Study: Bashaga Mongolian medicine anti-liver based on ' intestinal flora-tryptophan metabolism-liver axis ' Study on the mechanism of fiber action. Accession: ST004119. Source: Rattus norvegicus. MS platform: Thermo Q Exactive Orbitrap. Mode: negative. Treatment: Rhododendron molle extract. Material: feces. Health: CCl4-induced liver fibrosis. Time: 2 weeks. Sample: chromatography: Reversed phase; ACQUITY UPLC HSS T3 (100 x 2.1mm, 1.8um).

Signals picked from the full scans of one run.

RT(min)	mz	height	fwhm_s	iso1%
4.06	406.1144	4.4e5	13	-
4.06	301.2020	2.9e5	11	-
4.06	329.1970	1.8e5	41	-
4.06	484.2553	1.6e5	17	-
4.10	523.3276	4.5e5	77	31
4.10	316.1349	4.5e5	15	-
4.10	483.2057	4.1e5	28	-
4.10	353.2333	3.5e5	19	-
4.10	393.2646	3.3e5	21	-
4.10	309.1344	3.1e5	17	-
4.10	558.3105	2.8e5	11	-
4.10	363.2389	1.9e5	11	-
4.10	459.2062	1.7e5	19	-
4.10	811.3159	1.6e5	11	-
4.10	561.3091	1.4e5	34	-
4.10	255.1601	9.4e4	19	-
4.13	379.2490	5.2e5	26	26
4.13	440.2756	4.6e5	9	-
4.13	480.3049	4.2e5	28	-
4.13	377.2810	3.7e5	9	-
4.13	413.2554	3.6e5	32	-
4.13	517.2836	3.0e5	21	-
4.13	401.2543	2.9e5	13	-
4.13	566.2961	2.4e5	24	-
4.13	139.1117	2.4e5	9	-
4.13	467.2108	2.2e5	26	-
4.13	443.1743	2.1e5	17	-
4.13	597.1980	2.1e5	13	-
4.13	635.2601	2.0e5	9	-
4.13	615.2450	1.7e5	17	-
4.13	435.1660	1.6e5	9	-
4.13	420.2475	1.5e5	39	-
4.13	604.3697	1.4e5	30	-
4.13	522.3153	1.4e5	22	-
4.13	597.2738	1.3e5	30	-
4.13	602.3544	1.2e5	17	-
4.17	583.2945	6.0e5	13	30
4.17	411.2059	3.6e5	9	-
4.17	585.2350	3.0e5	17	-
4.17	407.2442	2.0e5	21	-
